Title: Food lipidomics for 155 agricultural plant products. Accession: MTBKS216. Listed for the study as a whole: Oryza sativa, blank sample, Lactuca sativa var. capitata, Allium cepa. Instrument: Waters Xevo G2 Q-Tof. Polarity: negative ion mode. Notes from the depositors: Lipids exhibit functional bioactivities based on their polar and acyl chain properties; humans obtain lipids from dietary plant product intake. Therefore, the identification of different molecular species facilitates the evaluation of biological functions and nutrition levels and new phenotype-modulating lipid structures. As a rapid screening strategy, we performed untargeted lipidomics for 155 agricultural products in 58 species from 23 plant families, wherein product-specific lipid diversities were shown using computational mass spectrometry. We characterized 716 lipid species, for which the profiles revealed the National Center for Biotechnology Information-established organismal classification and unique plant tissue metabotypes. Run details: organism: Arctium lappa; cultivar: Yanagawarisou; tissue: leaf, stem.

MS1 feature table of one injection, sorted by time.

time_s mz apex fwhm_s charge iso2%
61 257.821 2.3e2 2 - -
62 187.859 4.6e2 3 - -
62 142.882 2.4e2 2 - -
62 197.809 4.1e2 3 - -
62 182.922 2.8e2 2 - -
62 180.923 2.7e2 4 - -
63 353.084 3.2e2 2 - -
63 168.887 1.8e2 3 - -
63 322.711 2.2e2 2 - -
63 322.722 2.5e2 3 - -
63 137.008 2.4e2 2 - -
63 206.972 2.3e2 2 - -
64 162.837 5.4e2 5 - -
64 219.846 4.5e2 4 - -
64 160.838 4.5e2 3 - -
64 164.835 2.5e2 2 - -
64 143.863 1.8e2 5 - -
64 178.974 1.7e2 1 - -
65 124.051 2.1e2 1 - -
65 189.858 2.5e2 2 - -
65 219.843 3.3e2 2 - -
65 180.927 2.9e2 4 - -
65 144.885 1.6e2 4 - -
66 307.189 1.5e2 3 - -
67 322.713 2.9e2 3 - -
67 142.880 1.9e2 1 - -
67 252.996 1.9e2 3 - -
67 353.085 3.6e2 2 - -
68 134.865 3.5e2 8 - -
68 136.050 2.5e2 2 - -
68 168.888 1.7e2 6 - -
68 324.712 1.6e2 2 - -
68 309.172 2.4e2 3 - -
69 219.846 3.9e2 4 - -
69 291.199 6.4e2 3 - -
69 182.918 3.0e2 1 - -
69 178.978 2.3e2 5 - -
69 137.009 2.9e2 2 - -
70 221.843 3.5e2 5 - -
70 143.865 1.8e2 2 - -
70 291.194 4.8e2 2 - -
70 189.865 2.1e2 2 - -
70 174.959 1.7e2 3 - -
70 293.208 6.8e2 7 - -
70 693.453 2.3e2 4 - -
70 311.174 1.7e2 2 - -
71 219.848 4.2e2 3 - -
71 136.864 2.1e2 3 - -
71 292.199 1.8e2 3 - -
71 184.947 2.5e2 2 - -
71 109.040 6.4e2 4 - -
71 324.711 2.8e2 2 - -
71 144.879 2.7e2 1 - -
71 299.012 3.2e2 2 - -
71 197.811 2.5e2 2 - -
72 210.953 4.8e2 3 - -
72 162.835 5.3e2 1 - -
72 320.713 3.4e2 2 - -
73 182.919 2.0e2 5 - -
73 191.061 1.6e2 2 - -
73 695.471 2.6e2 3 - -
73 195.813 2.5e2 1 - -
73 162.838 3.9e2 5 - -
74 178.976 1.5e2 2 - -
74 134.036 2.4e2 2 - -
74 199.802 1.8e2 3 - -
74 676.351 3.0e2 3 - -
74 180.915 2.3e2 2 - -
74 144.882 2.1e2 3 - -
75 263.891 1.8e2 2 - -
75 711.334 3.8e2 2 - -
75 713.338 2.5e2 3 - -
75 739.352 2.4e2 2 - -
75 320.709 1.9e2 2 - -
76 143.862 2.9e2 2 - -
76 257.813 1.9e2 3 - -
76 738.349 3.8e2 4 - -
76 141.870 2.8e2 2 - -
77 187.859 4.6e2 6 - -
77 206.974 3.2e2 2 - -
77 180.920 2.2e2 3 - -
77 675.365 6.8e2 3 1 -
77 341.049 3.7e2 3 - -
77 182.921 2.5e2 5 - -
77 106.040 2.5e2 1 - -
77 146.938 2.5e2 2 - -
77 142.881 2.2e2 2 - -
78 210.950 5.8e2 7 - -
78 162.840 3.8e2 2 - -
79 322.715 3.0e2 5 - -
79 221.846 2.8e2 3 - -
79 195.815 2.6e2 3 - -
79 219.842 4.0e2 5 - -
79 197.809 2.4e2 3 - -
79 311.165 3.9e2 2 - -
79 353.088 3.6e2 1 - -
80 141.865 3.3e2 3 - -
80 134.866 2.8e2 5 - -
82 671.456 2.7e2 3 - -
82 180.923 2.7e2 4 - -
82 353.081 2.3e2 2 - -
82 162.839 4.3e2 4 - -
82 722.374 2.7e2 3 - -
82 137.010 2.2e2 5 - -
82 693.446 1.7e2 3 - -
82 669.446 1.6e2 3 - -
82 187.865 3.9e2 1 - -
82 195.807 2.6e2 3 - -
83 210.948 4.4e2 2 - -
83 221.841 2.3e2 3 - -
83 168.886 1.5e2 3 - -
83 219.846 5.7e2 3 - -
83 180.843 5.1e2 4 - -
84 320.714 3.2e2 4 - -
84 223.839 1.6e2 2 - -
84 695.467 2.8e2 3 - -
84 199.808 2.3e2 2 - -
84 515.118 2.2e2 3 - -
84 132.868 3.1e2 2 - -
84 123.056 2.0e2 3 - -
85 136.861 2.8e2 1 - -
85 278.744 1.6e2 2 - -
85 109.040 6.7e2 5 - -
85 195.811 3.2e2 4 - -
86 187.856 5.6e2 2 - -
86 189.860 2.1e2 3 - -
86 669.456 1.6e2 1 - -
86 210.949 5.9e2 4 - -
86 178.979 2.1e2 2 - -
86 197.809 4.3e2 2 - -
86 293.182 2.4e2 2 - -
87 671.471 2.1e2 7 - -
87 144.882 4.9e2 7 - -
87 481.260 3.4e2 5 - -
87 293.177 3.0e2 3 - -
88 162.836 4.6e2 1 - -
88 481.253 4.6e2 3 - -
88 206.976 1.8e2 3 - -
88 124.054 1.5e2 4 - -
88 552.281 3.0e2 2 - -
88 320.718 2.9e2 4 - -
88 134.986 1.6e2 5 - -
89 676.146 2.7e2 2 - -
89 295.224 2.4e2 5 - -
89 603.215 2.2e2 3 - -
89 109.043 2.9e2 3 - -
89 180.921 2.1e2 5 - -
90 638.166 4.8e2 5 - -
90 611.272 2.9e2 4 - -
90 253.101 1.8e2 5 - -
90 599.314 2.3e2 4 - -
90 693.446 2.1e2 3 - -
91 573.331 2.0e2 6 - -
91 674.152 1.8e2 5 - -
91 109.039 3.9e2 3 - -
91 206.970 3.6e2 4 - -
91 640.167 3.2e2 4 - -
91 141.869 2.6e2 7 - -
91 278.224 2.0e2 2 - -
92 598.315 4.4e2 2 - -
92 142.883 3.6e2 2 - -
92 178.979 2.8e2 6 - -
93 134.862 2.6e2 3 - -
93 191.048 1.6e2 3 - -
94 252.992 2.6e2 4 - -
94 299.004 1.9e2 1 - -
94 187.865 3.1e2 4 - -
94 885.477 2.9e2 4 - -
94 322.718 2.5e2 6 - -
94 132.866 4.4e2 2 - -
94 106.043 2.3e2 2 - -
94 295.046 2.0e2 2 - -
95 199.804 2.1e2 2 - -
95 598.313 3.6e2 1 - -
95 180.926 2.4e2 5 - -
96 162.839 5.7e2 2 - -
96 561.311 5.5e2 2 - -
96 219.849 3.8e2 4 - -
96 577.305 3.6e2 2 - -
96 671.463 3.0e2 3 - -
96 219.840 5.1e2 3 - -
96 195.808 4.6e2 2 - -
96 341.051 2.4e2 2 - -
96 180.914 3.0e2 1 - -
97 221.843 4.6e2 3 - -
97 174.957 3.2e2 2 - -
97 221.841 2.9e2 6 - -
97 561.319 2.3e2 2 - -
97 197.811 4.2e2 4 - -
97 485.291 3.4e2 2 - -
97 671.470 2.5e2 2 - -
98 106.041 2.6e2 2 - -
98 168.890 1.5e2 2 - -
98 109.041 6.2e2 5 - -
98 667.059 1.9e2 3 - -
98 255.812 1.8e2 2 - -
99 141.866 2.2e2 4 - -
99 134.864 2.0e2 2 - -
99 160.840 4.6e2 4 - -
99 693.454 1.8e2 4 - -
